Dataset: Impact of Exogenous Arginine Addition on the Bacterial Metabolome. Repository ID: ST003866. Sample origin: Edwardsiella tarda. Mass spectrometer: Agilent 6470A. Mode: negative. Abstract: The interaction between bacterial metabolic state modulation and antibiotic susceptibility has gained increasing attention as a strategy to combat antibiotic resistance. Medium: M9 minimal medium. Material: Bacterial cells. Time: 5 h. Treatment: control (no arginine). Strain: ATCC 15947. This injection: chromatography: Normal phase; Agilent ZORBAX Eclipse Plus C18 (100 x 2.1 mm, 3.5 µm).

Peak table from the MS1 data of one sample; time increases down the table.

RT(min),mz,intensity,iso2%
6.34,501.035,2.7e6,-
6.34,445.011,2.6e6,-
6.34,384.179,2.6e6,-
6.34,430.995,2.5e6,-
6.34,427.020,2.5e6,-
6.34,375.007,2.5e6,-
6.34,394.994,2.4e6,-
6.34,419.014,2.2e6,-
6.34,485.024,2.2e6,-
6.34,529.030,2.2e6,-
6.34,392.998,2.1e6,-
6.34,443.014,2.1e6,-
6.34,477.017,2.1e6,-
6.34,437.004,2.1e6,-
6.34,459.008,2.0e6,-
6.34,427.001,2.0e6,-
6.34,495.028,2.0e6,-
6.34,372.991,1.9e6,-
6.34,425.024,1.8e6,-
6.34,509.023,1.8e6,-
6.34,451.020,1.7e6,-
6.34,493.011,1.7e6,-
6.34,525.018,1.6e6,-
6.34,439.020,1.6e6,-
6.34,517.030,1.5e6,-
6.34,545.024,1.5e6,-
6.34,267.121,1.4e6,-
6.34,330.982,1.4e6,-
6.34,327.025,1.3e6,-
6.34,493.049,1.3e6,-
6.34,489.017,1.3e6,-
6.34,511.002,1.3e6,-
6.34,463.039,1.3e6,-
6.34,507.008,1.3e6,-
6.34,491.033,1.3e6,-
6.34,423.027,1.2e6,-
6.34,563.013,1.2e6,-
6.34,421.029,1.2e6,-
6.34,499.040,1.2e6,-
6.34,471.026,1.2e6,-
6.34,441.036,1.1e6,-
6.34,539.034,1.1e6,-
6.34,489.037,1.1e6,-
6.34,539.014,1.1e6,-
6.34,378.983,1.1e6,-
6.34,415.055,1.0e6,-
6.34,115.821,9.9e5,-
6.34,523.040,9.9e5,-
6.34,505.032,9.7e5,-
6.34,439.039,9.3e5,-
6.34,249.963,9.0e5,-
6.34,575.014,9.0e5,-
6.34,383.031,8.9e5,-
6.34,373.028,8.4e5,-
6.35,451.001,3.5e6,-
6.35,322.993,3.4e6,-
6.35,325.009,3.2e6,-
6.35,449.005,3.2e6,-
6.35,337.009,3.1e6,-
6.35,451.038,2.9e6,-
6.35,380.998,2.8e6,-
6.35,497.024,2.8e6,-
6.35,359.013,2.5e6,-
6.35,409.011,2.3e6,-
6.35,466.995,2.2e6,-
6.35,282.981,2.0e6,-
6.35,499.002,2.0e6,-
6.35,461.005,2.0e6,-
6.35,483.044,2.0e6,-
6.35,436.986,1.9e6,-
6.35,398.989,1.8e6,-
6.35,481.029,1.6e6,-
6.35,511.039,1.6e6,-
6.35,457.030,1.5e6,-
6.35,389.023,1.5e6,-
6.35,446.989,1.3e6,-
6.35,193.089,1.3e6,-
6.35,351.026,1.2e6,-
6.35,543.046,1.1e6,-
6.35,521.024,1.1e6,-
6.35,433.029,1.1e6,-
6.35,366.983,1.1e6,-
6.35,559.041,9.7e5,-
6.35,595.022,9.6e5,-
6.35,549.038,9.5e5,-
6.35,482.251,9.2e5,-
6.35,453.036,8.1e5,-
6.36,197.019,2.8e6,-
6.36,166.050,2.6e6,-
6.36,343.000,2.5e6,-
6.36,431.032,1.8e6,-
6.36,446.138,1.7e6,-
6.36,257.175,1.5e6,-
6.36,465.053,1.1e6,-
6.36,421.941,1.1e6,-
6.37,378.150,3.4e6,-
6.37,436.970,3.2e6,-
6.37,482.974,2.2e6,-
6.37,379.020,2.0e6,-
6.37,225.149,1.5e6,-
6.37,328.986,1.4e6,-
6.37,339.024,1.2e6,-
6.38,324.217,1.6e6,-
6.38,463.160,9.6e5,-
6.39,183.138,1.8e6,-
6.40,377.003,5.1e6,-
6.40,249.110,2.0e6,-
6.40,490.995,1.8e6,-
6.40,426.982,1.7e6,-
6.40,284.973,1.3e6,-
6.40,473.042,9.5e5,-
6.41,269.139,2.8e6,-
6.41,471.007,2.7e6,-
6.41,312.991,2.6e6,-
6.41,428.998,2.2e6,-
6.41,304.212,2.2e6,-
6.41,503.014,2.1e6,-
6.41,503.945,2.1e6,-
6.41,500.999,2.0e6,-
6.41,243.100,2.0e6,-
6.41,357.016,2.0e6,-
6.41,401.023,1.7e6,-
6.41,311.126,1.5e6,-
6.41,344.979,1.5e6,-
6.41,507.027,1.4e6,-
6.41,531.008,1.4e6,-
6.41,475.001,1.3e6,-
6.41,422.989,1.1e6,-
6.41,577.031,1.1e6,-
6.41,541.011,9.4e5,-
6.42,221.118,4.4e6,-
6.42,465.288,4.2e6,-
6.42,487.020,4.1e6,-
6.42,403.000,3.2e6,-
6.42,439.001,3.0e6,-
6.42,355.000,2.9e6,-
6.42,519.026,2.7e6,-
6.42,411.007,2.7e6,-
6.42,357.093,2.7e6,-
6.42,468.991,2.1e6,-
6.42,391.020,2.1e6,-
6.42,475.020,2.0e6,-
6.42,311.087,1.8e6,-
6.42,461.024,1.7e6,-
6.42,441.017,1.7e6,-
6.42,454.995,1.3e6,-
6.42,402.983,1.2e6,-
6.42,425.080,1.1e6,-
6.42,465.036,1.0e6,-
6.42,413.041,9.8e5,-
6.42,404.979,9.4e5,-
6.42,595.020,9.3e5,-
6.42,447.062,8.3e5,-
6.43,314.988,4.2e6,-
6.43,421.011,3.7e6,-
6.43,473.004,3.3e6,-
6.43,415.001,2.9e6,-
6.43,515.014,2.8e6,-
6.43,376.985,2.4e6,-
6.43,387.007,2.0e6,-
6.43,495.008,2.0e6,-
6.43,407.013,1.9e6,-
6.43,420.992,1.8e6,-
6.43,296.267,1.8e6,-
6.43,380.139,1.7e6,-
6.43,400.985,1.5e6,-
6.43,442.995,1.4e6,-
6.43,410.989,1.4e6,-
6.43,515.050,1.2e6,-
6.43,543.008,1.1e6,-
6.43,180.988,9.1e5,-
6.43,497.059,6.9e5,-
6.44,248.097,4.4e6,-
6.44,211.133,4.0e6,-
6.44,274.976,2.7e6,-
6.44,217.047,2.3e6,-
6.44,463.001,2.3e6,-
6.44,362.988,2.0e6,-
6.44,404.998,1.9e6,-
6.44,458.989,1.5e6,-
6.44,553.011,1.2e6,-
6.44,549.037,9.6e5,-
6.44,260.916,8.9e5,-
6.44,525.054,8.7e5,-
6.44,289.934,8.2e5,-
6.44,415.056,6.9e5,-
6.45,321.131,2.9e6,-
6.45,506.195,2.1e6,-
6.45,410.221,2.0e6,-
6.45,499.020,1.8e6,-
6.45,511.020,1.3e6,-
6.45,509.005,1.3e6,-
6.45,443.033,1.3e6,-
6.45,523.021,1.1e6,-
6.45,495.045,8.1e5,-
6.46,599.258,3.3e6,-
6.46,479.014,1.9e6,-
6.46,488.998,1.9e6,-
6.46,457.011,1.7e6,-
6.46,561.038,1.6e6,-
6.46,325.130,1.3e6,-
6.46,434.013,1.1e6,-
6.46,380.979,9.7e5,-
6.46,134.046,8.5e5,-
6.46,585.018,8.4e5,-
6.46,555.028,8.2e5,-
6.46,543.027,8.0e5,-
6.46,453.035,7.8e5,-
6.46,589.033,7.5e5,-
6.47,370.994,2.9e6,-
6.47,512.998,1.2e6,-
6.47,334.977,1.2e6,-
6.47,112.962,8.2e5,-
6.47,252.903,6.9e5,-
6.48,435.007,3.6e6,-
6.48,254.176,2.4e6,-
6.48,449.023,2.4e6,-
6.48,547.021,2.1e6,-
6.48,432.992,1.8e6,-
6.48,521.005,1.6e6,-
6.48,431.170,1.5e6,-
6.48,444.992,1.4e6,-
6.48,557.024,1.1e6,-
6.48,365.887,8.4e5,-
6.48,357.921,8.1e5,-
6.48,460.985,7.6e5,-
6.48,219.951,7.5e5,-
6.48,190.992,6.9e5,-
6.49,251.092,4.1e6,-
6.49,341.985,3.5e6,-
6.49,452.998,2.1e6,-
6.49,188.951,2.1e6,-
6.49,341.061,1.9e6,-
6.49,329.175,1.7e6,-
6.49,579.028,1.6e6,-
6.49,491.015,1.6e6,-
6.49,535.021,1.5e6,-
6.49,436.210,1.3e6,-
6.49,179.107,1.1e6,-
6.49,409.047,9.0e5,-
6.49,516.992,8.5e5,-
6.50,532.273,3.1e6,-
6.50,355.964,2.0e6,-
6.50,551.034,1.9e6,-
6.50,527.014,1.5e6,-
6.50,190.948,1.3e6,-
6.50,667.246,1.3e6,-
6.50,356.979,1.0e6,-
6.50,414.982,7.2e5,-
6.51,467.013,2.4e6,-
6.51,567.028,9.6e5,-
6.51,308.978,7.3e5,-
6.52,533.042,1.6e6,-
6.53,251.126,4.2e6,-
6.53,480.991,1.3e6,-
6.53,412.985,1.3e6,-
6.53,493.030,1.2e6,-
6.53,513.036,1.1e6,-
6.53,482.251,9.4e5,-
6.53,475.039,8.7e5,-
6.53,505.030,8.4e5,-
6.54,388.985,1.4e6,-
6.54,448.986,1.2e6,-
6.54,319.113,1.1e6,-
6.54,249.077,1.0e6,-
6.55,505.010,2.9e6,-
6.55,537.017,2.3e6,-
6.55,485.004,1.8e6,-
6.55,464.998,1.6e6,-
6.55,583.041,1.3e6,-
6.55,540.993,7.5e5,-
6.55,342.872,7.0e5,-
6.56,177.091,2.5e6,-
6.56,438.226,1.6e6,-
6.56,392.979,1.4e6,-
6.56,541.031,1.1e6,-
6.57,362.969,3.3e6,-
6.57,529.010,1.2e6,-
6.57,296.979,1.0e6,-
6.57,416.979,7.0e5,-
6.58,213.149,3.2e6,-
6.58,239.059,2.1e6,-
6.58,223.028,1.8e6,-
6.58,298.976,1.1e6,-
6.58,463.161,9.8e5,-
6.58,104.953,9.0e5,-
6.58,165.055,7.8e5,-
6.58,283.191,7.2e5,-
6.58,643.044,6.7e5,-
6.59,198.931,2.3e6,-
6.59,565.011,1.5e6,-
6.59,364.985,1.2e6,-
6.59,236.979,7.6e5,-
6.59,373.044,6.8e5,-
6.60,256.191,2.9e6,-
6.60,267.102,1.5e6,-
6.60,518.989,7.9e5,-
6.60,140.985,6.6e5,-
6.61,223.133,2.4e6,-
6.61,396.890,8.0e5,-
6.62,248.097,5.5e6,-
6.62,447.008,2.2e6,-
6.62,396.991,1.9e6,-
6.62,517.010,1.5e6,-
6.62,469.011,1.4e6,-
6.62,424.986,1.4e6,-
6.62,565.050,1.2e6,-
6.62,559.021,1.2e6,-
6.62,593.046,9.9e5,-
6.62,577.011,9.3e5,-
6.62,548.996,9.0e5,-
6.62,453.225,7.4e5,-
6.62,560.995,6.9e5,-
6.62,528.992,5.8e5,-
6.63,611.036,1.2e6,-
6.63,215.164,1.1e6,-
6.64,531.027,1.3e6,-
6.64,572.996,6.8e5,-
6.64,238.994,5.8e5,-
6.65,533.005,1.8e6,-
6.65,569.024,1.7e6,-
6.65,555.008,1.5e6,-
6.65,514.994,8.3e5,-
6.65,545.044,7.6e5,-
6.65,599.037,6.0e5,-
6.66,456.992,1.6e6,-
6.66,629.025,1.0e6,-
6.66,615.048,8.7e5,-
6.66,567.008,8.3e5,-
6.66,503.033,6.9e5,-
6.67,523.001,1.7e6,-
6.67,487.001,1.1e6,-
6.67,164.926,1.0e6,-
6.67,344.978,9.1e5,-
6.67,571.000,7.5e5,-
6.67,661.032,7.1e5,-
6.67,609.017,6.7e5,-
6.67,573.039,6.3e5,-
6.68,377.158,1.5e6,-
6.68,601.031,1.3e6,-
6.68,549.018,1.3e6,-
6.68,545.004,1.2e6,-
6.68,331.152,1.1e6,-
6.68,492.992,7.5e5,-
6.68,506.988,7.2e5,-
6.68,306.150,7.1e5,-
6.68,154.050,5.7e5,-
6.69,497.005,1.5e6,-
6.69,310.072,1.0e6,-
6.69,519.007,7.5e5,-
6.69,311.092,7.4e5,-
6.69,525.036,6.8e5,-
6.70,253.087,3.0e6,-
6.70,369.980,2.4e6,-
6.70,597.018,1.4e6,-
6.70,456.016,1.1e6,-
6.70,255.079,1.0e6,-
6.70,321.074,9.0e5,-
6.70,617.025,6.5e5,-
6.70,494.988,6.4e5,-
6.70,530.988,5.6e5,-
6.70,573.015,5.5e5,-
6.71,309.113,9.5e5,-
6.71,394.975,7.2e5,-
6.71,211.133,7.1e5,-
6.72,114.989,7.6e5,-
6.72,547.001,7.3e5,-
6.73,239.128,4.7e6,-
6.73,221.154,3.9e6,-
6.73,195.138,3.0e6,-
6.73,220.146,2.2e6,-
6.73,213.066,1.6e6,-
6.73,429.150,1.2e6,-
6.73,535.001,9.3e5,-
6.73,561.017,7.2e5,-
6.73,591.029,7.2e5,-
6.74,187.133,4.5e6,-
6.74,255.121,1.9e6,-
6.74,307.116,1.6e6,-
6.74,311.056,9.8e5,-
6.74,524.998,9.6e5,-
6.74,447.165,9.1e5,-
6.74,597.058,6.9e5,-
6.74,570.999,6.2e5,-
6.75,368.184,1.2e6,-
6.75,510.986,7.6e5,-
6.76,113.988,1.9e6,-
6.76,581.026,8.9e5,-
6.76,647.015,7.9e5,-
6.76,599.014,5.8e5,-
6.77,331.191,1.7e6,-
6.77,431.197,1.7e6,-
6.77,633.038,1.0e6,-
6.77,550.994,9.5e5,-
6.77,615.007,8.5e5,-
6.78,266.919,8.8e5,-
6.78,429.035,5.9e5,-
6.78,679.022,5.8e5,-
6.79,265.142,3.8e6,-
6.79,200.011,1.1e6,-
